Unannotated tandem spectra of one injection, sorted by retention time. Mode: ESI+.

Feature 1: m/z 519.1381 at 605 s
strong (>30%): 281.0548 299.0604 300.0595
medium (5-30%): 213.0552 223.0281 224.0583 225.0434 230.1146 239.0972 283.0271 301.0555 302.0629 326.9627 327.9632 328.9712 344.3240 344.9763 362.9951 396.9568 413.0566 434.0470 517.3984

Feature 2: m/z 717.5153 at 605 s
strong (>30%): 233.1723 234.1826 273.2038 385.2115 575.4993 576.5101 601.5075 663.4517 714.5508
medium (5-30%): 209.0100 215.1662 251.1821 301.0537 355.0725 389.2849 412.8285 535.2722 604.5345 619.5058 621.4581 715.5610 717.5056

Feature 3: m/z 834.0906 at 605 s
strong (>30%): 233.1737 291.2174 355.0705 371.1008
medium (5-30%): 186.1252 255.1646 267.0038 273.2549 299.0593 359.0318 407.2983 415.0331 429.0828 440.3237 489.0687 490.0457 505.3444 563.0740 598.4634 714.5443 738.4999 774.7141

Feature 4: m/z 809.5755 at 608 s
strong (>30%): 203.1272 261.1682 599.5071
medium (5-30%): 200.1178 209.1397 229.1369 233.1818 257.2253 261.2926 264.0905 273.1542 313.2069 349.2643 395.3669 404.9766 415.2835 510.3593 589.4836 663.5043 705.4383 807.5378 807.9859

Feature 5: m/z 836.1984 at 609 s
strong (>30%): 223.0643 233.1767 299.0622 355.0680 359.0252 371.0968 400.9881 415.0363 418.9995 475.0013 489.0568
medium (5-30%): 343.0086 356.0713 372.1164 373.0757 401.9872 416.0410 429.0901 476.0086 477.0098 493.0104 807.9909

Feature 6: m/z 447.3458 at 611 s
strong (>30%): 447.3438
medium (5-30%): 177.1641 191.1044 197.0156 203.0926 210.0355 226.2171 228.0406 239.1149 271.2397 275.9640 299.2653 321.2025 341.0213 342.3224 359.0366 361.0151 387.2923 430.3642 445.2349 445.2778 445.4055

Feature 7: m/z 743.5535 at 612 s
strong (>30%): 215.1600 233.1756 234.1694 251.1859 273.2092 359.0293 435.2964 552.5024 599.5034 601.5185 603.5372
medium (5-30%): 175.1316 274.2184 291.2118 415.0393 416.0438 433.2981 469.3264 561.4848 589.5108 600.4944 654.1093

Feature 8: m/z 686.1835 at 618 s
strong (>30%): 223.0639 225.0429 299.0615 355.0685
medium (5-30%): 224.0656 226.0441 267.0013 281.0486 282.0479 285.0106 286.0123 297.0818 300.0600 301.0579 303.0173 342.0196 356.0694 357.0721 359.0293 360.0307 429.0887 430.0862

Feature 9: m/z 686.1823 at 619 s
strong (>30%): 223.0648 225.0457 299.0606 355.0702 356.0699
medium (5-30%): 224.0636 226.0471 227.0452 266.9965 281.0526 283.0495 285.0116 286.0085 300.0631 301.0595 341.0143 357.0702 359.0304 360.0279 371.0972 429.0895 430.0879

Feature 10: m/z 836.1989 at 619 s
strong (>30%): 299.0616 355.0724 356.0638 359.0291 400.9799 418.9943 475.0043 476.0146 808.0049
medium (5-30%): 221.0836 281.0514 285.0068 300.0595 311.1600 349.2556 360.0467 416.0318 476.9957 478.9646 489.0554 534.9637 611.9811

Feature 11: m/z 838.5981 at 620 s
strong (>30%): 203.1271 223.0599 233.1774 239.0946 355.0715 356.0699 357.0772 418.9994 563.0739 564.0750 836.0392
medium (5-30%): 241.0885 261.1667 292.2197 299.0781 358.0636 359.0263 429.1003 489.0514 565.0745 580.1044 838.5947

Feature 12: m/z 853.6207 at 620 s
strong (>30%): 233.1758 297.0831 299.0592 355.0678 371.1002 429.0929 807.9999
medium (5-30%): 223.0646 225.0577 281.0477 356.0724 357.0670 358.0676 359.0269 360.0249 372.0998 373.0831 430.0931 431.0829 432.0837 446.1283 808.9947

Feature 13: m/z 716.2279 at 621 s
strong (>30%): 237.0800 299.0619 355.0692 356.0693 359.0291 360.0266
medium (5-30%): 223.0665 225.0444 238.0807 281.0508 285.0104 286.0121 341.0195 342.0155 357.0681 361.0224 371.1007 429.0880 430.0874 431.0944 575.4963 714.5469

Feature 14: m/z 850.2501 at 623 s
strong (>30%): 355.0717 359.0307 429.0912 808.0005
medium (5-30%): 223.0675 268.9790 281.0508 285.0067 299.0655 303.0274 341.0207 342.0138 356.0703 357.0697 360.0235 371.1028 373.0845 375.0811 400.9855 415.0373 577.5223 809.0015

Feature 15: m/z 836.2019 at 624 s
strong (>30%): 239.0957 299.0619 355.0718 356.0691 361.0229 415.0393 475.0023
medium (5-30%): 225.0442 268.9758 285.0053 357.0770 359.0338 400.9799 418.9897 429.0853 476.0006 490.0534 549.4863 563.0690 565.0776 608.9833 808.0089

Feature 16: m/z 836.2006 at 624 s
strong (>30%): 281.0557 299.0584 355.0724 356.0652 359.0224 417.0369 418.9918 475.0037 489.0577 490.0579 564.0717
medium (5-30%): 223.0681 226.0411 239.0947 285.0099 300.0594 400.9837 416.0465 430.0855 549.0260 609.0114 808.0036

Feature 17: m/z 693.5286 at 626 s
strong (>30%): 575.5037 576.5085 597.4788
medium (5-30%): 205.1513 253.3053 263.2352 271.2472 307.2467 335.2327 337.2691 355.0649 400.0224 424.3284 434.3172 577.5124 598.4940 599.5046 601.5079 612.4715 690.4883 691.3969 691.4744

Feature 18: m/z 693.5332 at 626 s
strong (>30%): 575.5049 576.5061
medium (5-30%): 173.1490 203.1636 233.1819 338.2781 340.2953 361.2329 363.1678 370.1952 382.1866 394.2396 419.2757 425.2788 447.3278 457.2723 540.4151 577.5131 578.5143 597.4864 627.2443 677.4664

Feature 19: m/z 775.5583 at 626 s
strong (>30%): 206.1376 215.1635 233.1736 297.0844 355.0724 356.0693 357.0760 359.0281 360.0276 361.0216 371.0952 372.1003 373.0850 429.0847 429.2770 503.1144 693.9924 773.5656 775.5475
medium (5-30%): 203.1776 470.3094 540.4100

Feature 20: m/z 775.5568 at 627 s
strong (>30%): 175.1427 215.1651 223.0655 233.1743 273.2068 331.2448 355.0725 371.1037 429.0940 693.9932
medium (5-30%): 264.1692 297.0835 299.0799 300.0668 357.0614 359.0347 430.0896 441.1831 486.3091 540.4153 603.5312 773.5757

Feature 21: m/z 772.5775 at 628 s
strong (>30%): 215.1648 233.1732 273.2041 331.2526
medium (5-30%): 195.1488 223.0632 227.1286 291.2209 308.2480 317.1449 349.2579 355.0785 367.2755 426.1382 427.2856 447.3365 448.3277 522.3889 555.0398 579.8209 581.4521 703.5217

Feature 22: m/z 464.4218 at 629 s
strong (>30%): 225.0462 299.0604
medium (5-30%): 181.0517 207.0358 208.0378 210.1859 223.0648 224.0545 226.0444 227.0313 227.1612 265.0199 281.0499 282.0552 283.0175 283.0448 285.0087 300.0631 301.0582 302.0609 431.3913 462.4696

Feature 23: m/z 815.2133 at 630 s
strong (>30%): 239.0943 299.0623 355.0699
medium (5-30%): 221.0840 240.0981 266.9991 281.0495 285.0117 286.0188 300.0648 301.0488 303.0204 341.0135 344.9731 356.0707 357.0674 359.0237 360.0302 373.0792 374.0785 416.0370 419.0052

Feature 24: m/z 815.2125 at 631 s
strong (>30%): 225.0426 239.0970 281.0492 299.0609 355.0690 356.0745 359.0277
medium (5-30%): 240.1009 267.0056 285.0074 300.0605 303.0229 341.0217 344.9712 357.0636 360.0283 373.0760 401.9865 415.0391 418.9910 429.0956 608.9943

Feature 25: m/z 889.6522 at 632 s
strong (>30%): 233.1725 291.2173 349.2582 355.0742 359.0309 371.0973 887.5816
medium (5-30%): 223.0697 229.1465 239.0887 239.1127 292.2116 300.0655 350.2567 356.0676 407.3175 413.9412 430.0864 445.1250 466.3530 564.3883 888.0811

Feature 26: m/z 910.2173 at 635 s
strong (>30%): 299.0693 355.0702 356.0716 359.0292 415.0347 475.0044
medium (5-30%): 221.0821 223.0612 239.0946 285.0083 300.0619 341.0202 357.0695 373.0998 416.0391 418.9944 429.0809 476.0007 477.0035 489.0548 549.0233 563.0737

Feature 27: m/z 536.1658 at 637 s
strong (>30%): 281.0504 299.0621
medium (5-30%): 223.0635 225.0421 239.0963 240.0947 282.0495 283.0445 300.0621 301.0604 326.9653 341.0187 344.9767 345.9720 359.0270 360.0313 415.0388 417.0302
weak (<5%): 226.0443 327.9672 346.9731 416.0338

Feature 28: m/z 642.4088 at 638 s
strong (>30%): 513.2570 514.2609 569.3195
medium (5-30%): 282.2751 325.2804 401.1284 457.2021 458.2032 515.2618 570.3218 587.3066 625.3795 626.3882
weak (<5%): 217.9647 221.0979 273.1616 286.0132 311.3145 391.3221 509.5014 513.3752 639.4300

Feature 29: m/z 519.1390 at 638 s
strong (>30%): 299.0618
medium (5-30%): 201.0320 225.0389 243.0072 266.1949 281.0518 282.0468 284.0415 300.0658 301.0678 326.9754 327.9677 341.0184 344.9778 345.9804 346.9790 349.0241 415.0357 474.0979 478.8263 494.2844 517.3427

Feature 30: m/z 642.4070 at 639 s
strong (>30%): 457.1920 513.2607 514.2618 569.3181
medium (5-30%): 225.2426 227.1323 243.1023 249.1791 300.3034 319.2256 360.9605 375.1369 401.1338 420.0103 458.1877 459.2150 471.3052 510.5384 570.3267 571.3314 581.3738 639.4965

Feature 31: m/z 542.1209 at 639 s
strong (>30%): 299.0625 300.0608 301.0591 302.0617 346.9801 542.1237
medium (5-30%): 227.0436 242.0903 281.0566 282.0473 283.0477 284.0505 285.0450 303.0612 328.9605 329.9563 330.9676 347.9779 348.9758 363.0265 417.0340 419.0325

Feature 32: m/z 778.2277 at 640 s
strong (>30%): 285.0117 299.0602 355.0714 356.0719 359.0303
medium (5-30%): 223.0643 224.0578 225.0446 266.9996 281.0489 282.0537 297.0841 300.0621 301.0576 341.0165 357.0661 360.0326 361.0231 371.1040 372.1066 429.0912 694.0005

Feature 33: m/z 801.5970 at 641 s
strong (>30%): 215.1596 233.1750 273.2042 299.0620 349.2628 447.3274
medium (5-30%): 177.1189 291.2189 331.2464 371.2355 389.2876 424.3274 430.0951 464.3661 471.3336 482.3706 504.1043 545.3869 580.4478 635.6744 638.4959 640.4585

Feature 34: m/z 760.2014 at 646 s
strong (>30%): 299.0602 355.0744
medium (5-30%): 223.0619 225.0465 227.0210 267.1342 281.0493 285.0168 300.0561 301.0541 341.0117 356.0666 357.0627 359.0226 361.0335 373.0875 415.0375 429.0917 431.0880 469.3644 534.9824 757.8690

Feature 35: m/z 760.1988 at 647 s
strong (>30%): 225.0449 281.0485 299.0640 300.0625 355.0646 359.0323
medium (5-30%): 219.2036 223.0628 223.0853 257.2135 266.9977 285.0010 287.9925 342.9973 356.0701 371.0940 373.0790 374.0812 395.2792 526.3497 620.5438 756.5701

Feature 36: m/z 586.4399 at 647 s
strong (>30%): 474.3083
medium (5-30%): 279.1685 280.2622 282.2511 286.0153 289.0078 305.2627 306.1263 308.3018 309.2771 310.3105 362.1940 418.2503 419.2637 475.3092 495.3569 515.1446 530.3834 531.3751 531.4349 584.6053
weak (<5%): 176.0247

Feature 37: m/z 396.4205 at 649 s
strong (>30%): 396.4172
medium (5-30%): 340.3568
weak (<5%): 217.1195 225.1635 274.2500 297.2768 300.2724 318.1924 326.3314 339.1414 370.2773 379.3015 393.9799 394.2030 394.3073 394.3453 394.8578

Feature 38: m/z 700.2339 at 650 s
strong (>30%): 299.0622 355.0698 356.0684 359.0282
medium (5-30%): 223.0640 225.0418 226.0445 227.0241 267.0023 281.0486 285.0116 287.0023 297.0817 300.0608 303.0155 341.0178 357.0675 360.0296 361.0231 371.1026 373.0799 429.0863

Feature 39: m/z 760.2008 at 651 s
strong (>30%): 223.0659 299.0607 355.0696 356.0689
medium (5-30%): 224.0624 225.0443 227.0236 266.9981 281.0500 285.0113 286.0097 297.0838 300.0601 301.0599 341.0190 357.0693 359.0271 360.0283 371.1000 373.0765 429.0918 430.0851

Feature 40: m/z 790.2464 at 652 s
strong (>30%): 237.0777 299.0616 355.0700 359.0279
medium (5-30%): 223.0701 227.0376 238.0800 239.0715 281.0502 285.0080 300.0599 341.0130 356.0697 357.0670 360.0302 361.0278 371.0990 372.1006 373.0797 415.0314 429.0918 430.0881

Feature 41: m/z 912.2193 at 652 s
strong (>30%): 223.0647 239.0957 299.0620 341.0183 355.0712 356.0689 357.0708 359.0264 400.9836 415.0347 417.0307 429.0878 431.0768 475.0067 477.0003 551.0178
medium (5-30%): 300.0556 301.0577 361.0217 416.0392 460.9453 549.0281

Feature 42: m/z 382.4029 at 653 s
strong (>30%): 382.4047
medium (5-30%): 177.0968 252.0673 263.9818 293.2211 313.1945 340.3901 353.0871 380.2366 380.3254
weak (<5%): 240.0463 380.3966

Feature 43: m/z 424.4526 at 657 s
strong (>30%): 424.4515
medium (5-30%): 245.0644 298.9766 366.1369

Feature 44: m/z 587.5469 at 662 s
strong (>30%): 587.5443
medium (5-30%): 217.1172 278.0209 307.1759 335.0686 373.1631 380.2751 437.1987 513.1064 547.4714 550.5062 584.5190 585.5012

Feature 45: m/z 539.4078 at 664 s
strong (>30%): 539.4043
medium (5-30%): 175.0177 207.0292 217.0434 245.0283 257.0990 281.0653 282.2802 283.2877 299.0594 300.0588 303.0542 307.1902 320.0747 328.9742 349.2130 357.2021 433.2954 523.2623 536.6080 537.4545 537.5851

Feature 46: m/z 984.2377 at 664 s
strong (>30%): 299.0656 355.0691 356.0730 371.0988 415.0385 429.0901 563.0747
medium (5-30%): 221.0814 225.0438 239.0935 285.0102 297.0821 357.0650 359.0293 360.0361 373.0836 400.9928 418.9972 419.9957 474.9980 476.0013 489.0565

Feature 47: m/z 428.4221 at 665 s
strong (>30%): 428.4265
medium (5-30%): 189.0091 228.0564 369.1964 371.1667 385.0231 413.3956
weak (<5%): 208.9917 359.2054

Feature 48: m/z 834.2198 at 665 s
strong (>30%): 266.9964 299.0631 300.0616 355.0715 356.0761 373.0754
medium (5-30%): 223.0656 223.9825 225.0374 285.0090 295.0992 301.0588 322.2426 357.0683 359.0289 360.0250 371.1039 401.9940 427.2479 429.0849 445.1167 582.3616

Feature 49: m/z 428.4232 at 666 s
strong (>30%): 428.4251
medium (5-30%): 220.9016 342.1582 385.2411
weak (<5%): 374.3111 426.2947

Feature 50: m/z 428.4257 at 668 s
strong (>30%): 428.4270
medium (5-30%): 203.8594 237.8502 255.1576 369.2863 369.3260 383.2703 386.1193 412.2408 425.3629 426.3712

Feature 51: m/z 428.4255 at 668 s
strong (>30%): 428.4249
medium (5-30%): 187.1482 216.1193 268.9830 285.1082 312.0982 374.2033

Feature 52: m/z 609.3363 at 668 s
strong (>30%): 609.3393
medium (5-30%): 220.1320 239.0964 275.1518 277.2834 281.1110 290.7351 299.0652 329.3128 345.4105 399.7253 480.3849 495.2788 539.4085 553.4122 586.0001 586.5997 591.4614 592.6169 607.4794

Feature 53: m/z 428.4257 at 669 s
strong (>30%): 428.4247
medium (5-30%): 199.0466 228.0896 283.2311 338.3362 385.2299

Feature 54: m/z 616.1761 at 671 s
strong (>30%): 287.0083 300.0620 356.0702 357.0671 358.0697 359.0666
medium (5-30%): 221.0845 239.0961 240.0942 241.0932 281.0488 283.0482 285.0106 286.0100 288.0077 299.0591 301.0596 302.0616 355.0666 403.9840 420.9936 421.9905

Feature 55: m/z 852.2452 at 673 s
strong (>30%): 341.0079 355.0735 371.0989
medium (5-30%): 225.0417 268.0130 270.9994 283.2612 285.0112 298.0753 301.0623 355.3328 356.0752 357.0668 358.0810 360.0280 372.1068 429.0958 430.1018 659.8484 667.4449 808.0065 849.6136

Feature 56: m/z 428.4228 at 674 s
strong (>30%): 428.4219
medium (5-30%): 177.0899 254.1616 321.1989 384.9967

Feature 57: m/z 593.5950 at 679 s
strong (>30%): 310.3099
medium (5-30%): 199.1669 213.1906 227.1989 283.2674 309.3260 311.2876 311.3196 311.3874 312.3092 328.3458 331.0095 336.1883 371.2120 399.2054 461.9686 507.3606 511.9085 533.4810 539.3984 575.5632 591.3746

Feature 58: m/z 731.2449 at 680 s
strong (>30%): 237.0786
medium (5-30%): 205.1136 223.0659 225.0470 238.0796 239.0869 256.9730 311.0982 349.2519 367.1828 388.2536 435.1764 571.4801 590.5915 594.5118 626.4530 641.9141 663.4741 670.4664 675.2767 675.9423 681.3661

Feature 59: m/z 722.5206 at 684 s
strong (>30%): 495.2653 551.3265 552.3276 607.3888 608.3928 685.4357
medium (5-30%): 439.2086 496.2724 553.3318 609.3916 610.4022 663.4500 664.4578
weak (<5%): 314.0551 317.1654 425.3111 529.0057 549.5034 607.2744 665.4644 686.4467 720.5504

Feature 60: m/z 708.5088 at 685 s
strong (>30%): 495.2647 551.3293 607.3931 608.3932 663.4496
medium (5-30%): 204.1530 267.9871 363.1750 439.2022 496.2616 551.2728 552.3290 553.3389 559.5168 609.3994 664.4512 687.4440
weak (<5%): 249.0358 361.0878 493.3409 601.5183 705.5361

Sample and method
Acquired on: maXis
Method: C18 reversed phase, ESI, maXis Q-TOF
Run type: blank
Title: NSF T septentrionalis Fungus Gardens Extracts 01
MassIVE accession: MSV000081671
